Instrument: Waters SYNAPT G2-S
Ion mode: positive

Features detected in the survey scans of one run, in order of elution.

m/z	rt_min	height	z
279.850	5.08	2.7e2	-
173.861	5.08	1.3e2	-
126.966	5.08	1.2e2	-
167.909	5.08	5.0e2	-
137.957	5.08	3.0e2	-
124.950	5.08	2.4e2	-
156.882	5.08	1.2e2	-
235.013	5.08	1.1e2	-
112.962	5.08	1.1e2	-
230.879	5.09	4.9e2	-
218.920	5.09	3.7e2	-
125.981	5.09	2.1e2	-
138.966	5.09	1.4e2	-
207.974	5.09	1.3e2	-
110.004	5.09	1.3e2	-
270.876	5.09	1.0e2	-
186.890	5.10	1.4e2	-
130.059	5.10	1.4e2	-
175.912	5.10	1.4e2	-
115.002	5.10	1.3e2	-
70.939	5.10	1.3e2	-
241.870	5.10	3.1e2	-
246.849	5.10	2.1e2	-
347.797	5.10	1.5e2	-
90.971	5.10	7.7e1	-
174.118	5.11	1.2e2	-
141.105	5.11	8.1e1	-
258.873	5.12	2.7e2	-
166.950	5.12	2.2e2	-
114.961	5.12	2.1e2	-
199.169	5.12	1.8e2	-
121.966	5.12	1.7e2	-
193.898	5.12	1.4e2	-
102.950	5.12	1.3e2	-
113.934	5.12	1.2e2	-
161.088	5.12	1.3e2	-
136.925	5.13	4.1e2	-
262.848	5.13	2.0e2	-
151.916	5.13	1.9e2	-
103.951	5.13	1.5e2	-
187.085	5.13	1.0e2	-
116.971	5.13	2.7e2	-
223.897	5.13	2.2e2	-
128.965	5.13	1.7e2	-
250.890	5.13	1.5e2	-
161.004	5.13	2.3e2	-
100.928	5.13	1.9e2	-
186.947	5.13	1.0e2	-
131.963	5.13	8.9e1	-
149.017	5.14	2.5e2	-
307.845	5.15	2.4e2	-
154.959	5.15	2.2e2	-
133.920	5.15	1.5e2	-
193.906	5.15	1.3e2	-
124.082	5.15	1.3e2	-
118.081	5.15	1.2e2	-
392.797	5.15	1.2e2	-
210.925	5.15	1.1e2	-
181.919	5.15	9.4e1	-
156.034	5.16	3.2e2	-
241.872	5.16	3.0e2	-
131.924	5.16	1.8e2	-
114.964	5.16	1.6e2	-
197.119	5.16	1.6e2	-
234.852	5.16	1.5e2	-
149.899	5.16	1.4e2	-
197.892	5.16	1.4e2	-
219.890	5.16	1.1e2	-
139.956	5.16	9.9e1	-
181.976	5.16	2.7e2	-
281.086	5.16	1.4e2	-
194.928	5.16	8.8e1	-
130.002	5.17	1.4e2	-
114.952	5.17	9.0e1	-
348.872	5.17	7.2e1	-
246.851	5.18	3.4e2	-
117.955	5.18	2.7e2	-
229.132	5.18	1.2e2	-
395.656	5.18	1.1e2	-
173.863	5.18	8.1e1	-
141.928	5.18	7.7e1	-
102.008	5.18	4.5e2	-
213.878	5.18	2.8e2	-
413.246	5.18	1.8e2	-
275.873	5.18	1.5e2	-
187.916	5.19	1.7e2	-
209.970	5.19	7.6e1	-
115.958	5.19	3.1e2	-
141.977	5.19	2.8e2	-
214.905	5.19	2.5e2	-
179.984	5.19	2.1e2	-
168.945	5.19	1.7e2	-
108.956	5.19	1.5e2	-
140.953	5.19	1.0e2	-
341.823	5.19	7.5e1	-
230.878	5.19	4.0e2	-
94.960	5.19	3.1e2	-
199.084	5.19	2.0e2	-
262.843	5.19	1.9e2	-
428.015	5.19	1.7e2	-
241.876	5.19	1.6e2	-
348.051	5.19	1.3e2	-
100.928	5.19	1.2e2	-
118.058	5.19	9.7e1	-
182.953	5.20	3.0e2	-
187.086	5.20	1.8e2	-
279.851	5.20	1.4e2	-
110.956	5.20	1.3e2	-
195.113	5.20	1.3e2	-
192.936	5.20	1.2e2	-
138.965	5.20	1.0e2	-
144.976	5.20	8.1e1	-
161.088	5.21	1.9e2	-
138.983	5.21	1.2e2	-
165.903	5.21	9.5e1	-
220.045	5.21	8.1e1	-
183.103	5.21	3.2e2	-
184.876	5.24	3.2e2	-
246.849	5.24	2.4e2	-
114.959	5.24	1.8e2	-
158.079	5.24	1.5e2	-
111.087	5.24	1.5e2	-
193.907	5.25	2.9e2	-
219.887	5.25	2.0e2	-
112.046	5.25	1.9e2	-
158.088	5.25	8.6e1	-
173.039	5.25	2.6e2	-
186.947	5.25	2.0e2	-
234.849	5.25	1.4e2	-
133.922	5.25	1.3e2	-
98.965	5.26	1.8e2	-
307.843	5.26	1.8e2	-
137.960	5.26	1.8e2	-
196.904	5.26	1.6e2	-
155.967	5.26	1.2e2	-
277.088	5.26	2.1e2	-
145.029	5.26	1.4e2	-
191.908	5.26	8.8e1	-
247.877	5.27	2.2e2	-
218.100	5.27	1.7e2	-
152.050	5.27	1.7e2	-
110.003	5.27	1.4e2	-
149.016	5.27	1.4e2	-
138.957	5.27	3.1e2	-
166.951	5.27	2.3e2	-
392.798	5.27	1.6e2	-
117.953	5.27	1.5e2	-
170.088	5.27	1.2e2	-
236.928	5.27	4.5e2	-
223.895	5.27	2.6e2	-
177.949	5.27	2.0e2	-
136.108	5.27	1.3e2	-
115.973	5.27	9.9e1	-
277.092	5.28	2.3e2	-
413.246	5.28	1.7e2	-
89.055	5.29	1.3e2	-
209.969	5.29	1.2e2	-
347.798	5.29	1.1e2	-
170.921	5.29	9.1e1	-
219.045	5.29	4.5e2	-
239.137	5.29	3.6e2	-
217.848	5.29	2.8e2	-
156.034	5.30	2.8e2	-
133.080	5.30	1.9e2	-
173.041	5.30	1.9e2	-
138.966	5.30	1.3e2	-
173.862	5.30	1.3e2	-
229.128	5.30	1.2e2	-
102.010	5.31	3.2e2	-
191.923	5.31	1.9e2	-
150.908	5.31	1.9e2	-
112.046	5.31	1.4e2	-
87.941	5.31	1.2e2	-
141.928	5.31	1.0e2	-
98.980	5.31	1.7e2	-
624.101	5.31	1.6e2	-
169.899	5.31	1.4e2	-
301.059	5.32	2.9e2	-
187.916	5.32	1.5e2	-
260.923	5.32	1.4e2	-
233.065	5.32	7.3e1	-
101.960	5.32	1.5e2	-
187.116	5.32	1.4e2	-
199.087	5.32	8.7e1	-
136.070	5.33	1.2e2	-
624.599	5.33	1.1e2	-
219.041	5.33	4.0e2	-
236.924	5.33	3.6e2	-
143.952	5.33	1.9e2	-
279.852	5.33	1.6e2	-
121.966	5.33	1.4e2	-
140.061	5.33	1.4e2	-
234.854	5.33	7.5e1	-
241.876	5.33	2.7e2	-
183.104	5.33	1.9e2	-
131.924	5.34	1.9e2	-
161.088	5.34	1.8e2	-
195.112	5.34	1.6e2	-
196.902	5.34	1.3e2	-
194.108	5.35	4.5e2	-
